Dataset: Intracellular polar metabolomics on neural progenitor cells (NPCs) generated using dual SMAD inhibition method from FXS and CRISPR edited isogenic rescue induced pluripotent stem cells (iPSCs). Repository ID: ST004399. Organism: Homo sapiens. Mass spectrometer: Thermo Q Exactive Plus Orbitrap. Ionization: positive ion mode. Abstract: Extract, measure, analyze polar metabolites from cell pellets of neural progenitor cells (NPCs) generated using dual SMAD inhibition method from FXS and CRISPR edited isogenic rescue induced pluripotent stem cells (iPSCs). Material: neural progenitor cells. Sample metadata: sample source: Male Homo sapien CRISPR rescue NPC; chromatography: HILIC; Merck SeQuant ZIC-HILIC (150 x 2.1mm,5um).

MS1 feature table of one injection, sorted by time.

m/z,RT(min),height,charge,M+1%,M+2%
747.570,1.95,1.8e5,-,-,-
237.112,1.95,1.8e5,-,-,-
330.227,1.95,1.8e5,-,-,-
774.562,1.95,1.8e5,-,-,-
796.522,1.95,1.6e5,-,-,-
421.316,1.95,1.6e5,-,-,-
295.226,1.95,1.3e5,-,-,-
677.444,1.95,1.2e5,-,-,-
415.211,1.97,7.1e5,1,26,-
759.499,1.97,1.8e5,-,-,-
742.483,1.97,1.8e5,-,-,-
297.242,1.97,1.2e5,-,-,-
119.049,2.00,5.0e5,-,-,-
736.575,2.00,4.7e5,1,47,-
91.055,2.00,3.8e5,-,-,-
246.152,2.00,3.8e5,-,-,-
118.065,2.00,3.7e5,-,-,-
281.102,2.00,3.4e5,-,-,-
737.480,2.00,2.4e5,-,-,-
95.086,2.00,2.1e5,-,-,-
460.269,2.00,1.6e5,-,-,-
243.182,2.02,7.3e5,2,28,-
283.117,2.02,4.9e5,-,-,-
720.588,2.02,3.5e5,1,42,-
369.169,2.02,3.3e5,-,-,-
209.059,2.02,3.0e5,-,-,-
97.065,2.02,2.6e5,-,-,-
123.117,2.02,2.1e5,-,-,-
111.081,2.02,1.6e5,-,-,-
267.195,2.02,1.5e5,-,-,-
316.211,2.04,4.5e5,-,-,-
288.253,2.04,3.9e5,-,-,-
403.175,2.04,2.6e5,-,-,-
298.185,2.04,2.5e5,-,-,-
109.101,2.04,2.3e5,-,-,-
448.232,2.04,2.0e5,-,-,-
650.438,2.04,2.0e5,-,-,-
701.558,2.04,1.8e5,-,-,-
123.080,2.07,6.6e5,-,-,-
328.232,2.07,5.9e5,-,-,-
254.159,2.07,4.3e5,-,-,-
255.158,2.07,3.5e5,-,-,-
721.553,2.07,1.8e5,-,-,-
597.363,2.09,7.1e5,-,-,-
191.127,2.09,5.6e5,-,-,-
675.543,2.09,5.0e5,1,49,-
331.204,2.09,4.5e5,-,-,-
464.313,2.09,3.8e5,-,-,-
89.060,2.09,3.2e5,-,-,-
330.336,2.09,2.1e5,-,-,-
133.086,2.12,6.4e5,-,-,-
511.327,2.12,6.3e5,2,73,-
77.156,2.12,5.8e5,-,-,-
456.771,2.12,5.3e5,-,-,-
619.376,2.12,5.0e5,-,-,-
502.292,2.12,4.5e5,-,-,-
177.112,2.12,3.6e5,-,-,-
555.353,2.12,3.5e5,-,-,-
482.324,2.12,3.5e5,-,-,-
829.517,2.14,7.5e5,-,-,-
72.265,2.14,6.8e5,-,-,-
370.735,2.14,6.2e5,-,-,-
77.213,2.14,6.2e5,-,-,-
79.659,2.14,5.7e5,-,-,-
660.407,2.14,4.9e5,-,-,-
86.996,2.14,4.6e5,-,-,-
89.387,2.14,4.5e5,-,-,-
524.371,2.14,4.2e5,-,-,-
689.424,2.14,4.2e5,-,-,-
916.565,2.14,4.2e5,-,-,-
241.178,2.14,4.1e5,-,-,-
392.748,2.14,4.1e5,-,-,-
438.297,2.14,3.2e5,-,-,-
478.293,2.14,3.0e5,-,-,-
533.842,2.14,3.0e5,-,-,-
91.609,2.14,2.4e5,-,-,-
522.354,2.16,7.5e5,-,-,-
707.920,2.16,7.1e5,-,-,-
566.010,2.16,5.9e5,3,55,-
348.722,2.16,4.2e5,-,-,-
729.933,2.16,4.0e5,-,-,-
454.292,2.16,4.0e5,-,-,-
86.717,2.16,3.2e5,-,-,-
731.605,2.16,3.1e5,-,-,-
414.761,2.16,3.0e5,-,-,-
528.998,2.16,2.6e5,-,-,-
646.066,2.19,4.5e5,-,-,-
79.715,2.19,4.4e5,-,-,-
357.235,2.19,4.4e5,-,-,-
740.954,2.19,4.1e5,-,-,-
81.825,2.19,3.9e5,-,-,-
761.391,2.19,3.8e5,-,-,-
482.306,2.19,2.7e5,-,-,-
89.498,2.19,2.1e5,-,-,-
468.959,2.21,6.6e5,3,88,-
958.574,2.21,6.1e5,1,56,-
89.387,2.21,5.9e5,-,-,-
685.908,2.21,4.9e5,-,-,-
82.161,2.21,4.8e5,-,-,-
548.345,2.21,4.7e5,-,-,-
84.607,2.21,4.3e5,-,-,-
499.312,2.21,4.0e5,-,-,-
72.377,2.21,3.9e5,-,-,-
91.833,2.21,3.8e5,-,-,-
79.602,2.21,3.7e5,-,-,-
91.888,2.21,3.5e5,-,-,-
580.686,2.21,3.4e5,-,-,-
76.934,2.21,3.0e5,-,-,-
94.279,2.21,2.9e5,-,-,-
526.332,2.21,2.8e5,-,-,-
814.685,2.21,2.4e5,-,-,-
94.334,2.21,2.0e5,-,-,-
86.997,2.23,6.4e5,-,-,-
270.190,2.23,5.3e5,-,-,-
74.823,2.23,4.9e5,-,-,-
89.443,2.23,4.6e5,-,-,-
460.293,2.23,3.0e5,-,-,-
551.335,2.26,6.9e5,3,78,-
937.066,2.26,5.7e5,2,60,-
77.269,2.26,5.4e5,-,-,-
300.289,2.26,5.3e5,-,-,-
674.748,2.26,4.4e5,-,-,-
801.386,2.26,3.9e5,-,-,-
602.375,2.26,3.6e5,-,-,-
894.044,2.26,3.6e5,-,-,-
757.360,2.26,3.3e5,-,-,-
717.367,2.26,3.1e5,-,-,-
762.967,2.26,2.9e5,-,-,-
673.341,2.26,2.8e5,-,-,-
87.052,2.26,2.8e5,-,-,-
713.334,2.26,2.4e5,-,-,-
708.424,2.28,6.4e5,-,-,-
516.301,2.28,5.8e5,-,-,-
74.711,2.28,5.1e5,-,-,-
554.330,2.28,5.0e5,-,-,-
226.180,2.28,4.7e5,-,-,-
686.409,2.28,4.7e5,-,-,-
845.413,2.28,3.1e5,-,-,-
718.912,2.28,2.6e5,-,-,-
771.426,2.28,2.5e5,-,-,-
513.988,2.31,6.1e5,-,-,-
752.450,2.31,5.7e5,-,-,-
507.644,2.31,3.9e5,-,-,-
89.060,2.31,2.8e5,-,-,-
674.885,2.31,2.6e5,-,-,-
748.911,2.31,2.3e5,-,-,-
783.144,2.33,5.8e5,-,-,-
452.277,2.33,5.7e5,2,50,-
165.031,2.33,5.7e5,-,-,-
531.816,2.33,5.6e5,2,44,-
492.634,2.33,5.5e5,3,78,-
724.443,2.33,4.5e5,3,189,-
282.279,2.33,4.3e5,-,-,-
709.768,2.33,4.1e5,3,103,-
753.794,2.33,4.1e5,3,174,-
695.092,2.33,3.7e5,-,-,-
477.958,2.33,3.7e5,-,-,-
767.459,2.33,3.6e5,-,-,-
813.163,2.33,3.3e5,-,-,-
723.433,2.33,3.1e5,-,-,-
797.819,2.33,3.0e5,3,155,-
708.758,2.33,3.0e5,-,-,-
693.749,2.33,2.8e5,3,102,-
563.847,2.35,7.1e5,-,-,-
768.803,2.35,5.3e5,-,-,-
812.830,2.35,4.7e5,-,-,-
739.117,2.35,4.2e5,1,51,-
182.139,2.35,3.8e5,-,-,-
738.109,2.35,3.4e5,-,-,-
752.783,2.35,3.0e5,-,-,-
783.813,2.35,2.8e5,-,-,-
811.484,2.35,2.7e5,3,114,-
770.924,2.35,2.4e5,-,-,-
657.384,2.35,2.1e5,-,-,-
592.352,2.35,2.1e5,-,-,-
813.682,2.38,4.9e5,-,-,-
509.803,2.38,3.7e5,-,-,-
769.138,2.38,3.0e5,-,-,-
681.087,2.38,2.8e5,-,-,-
679.073,2.38,2.2e5,3,97,-
622.364,2.40,2.3e5,-,-,-
666.389,2.40,2.2e5,-,-,-
739.787,2.40,2.1e5,3,104,-
81.394,2.40,1.2e5,-,-,-
534.312,2.42,5.2e5,-,-,-
192.159,2.42,4.4e5,-,-,-
812.494,2.42,4.0e5,-,-,-
196.097,2.42,3.1e5,-,-,-
200.074,2.42,2.2e5,-,-,-
682.873,2.42,2.0e5,-,-,-
749.412,2.42,1.8e5,-,-,-
218.084,2.42,1.8e5,-,-,-
490.285,2.45,4.8e5,-,-,-
446.259,2.45,4.0e5,-,-,-
149.023,2.45,2.6e5,-,-,-
302.305,2.45,2.5e5,-,-,-
657.234,2.45,2.4e5,-,-,-
705.387,2.45,1.8e5,-,-,-
726.899,2.45,1.7e5,-,-,-
326.378,2.45,1.5e5,-,-,-
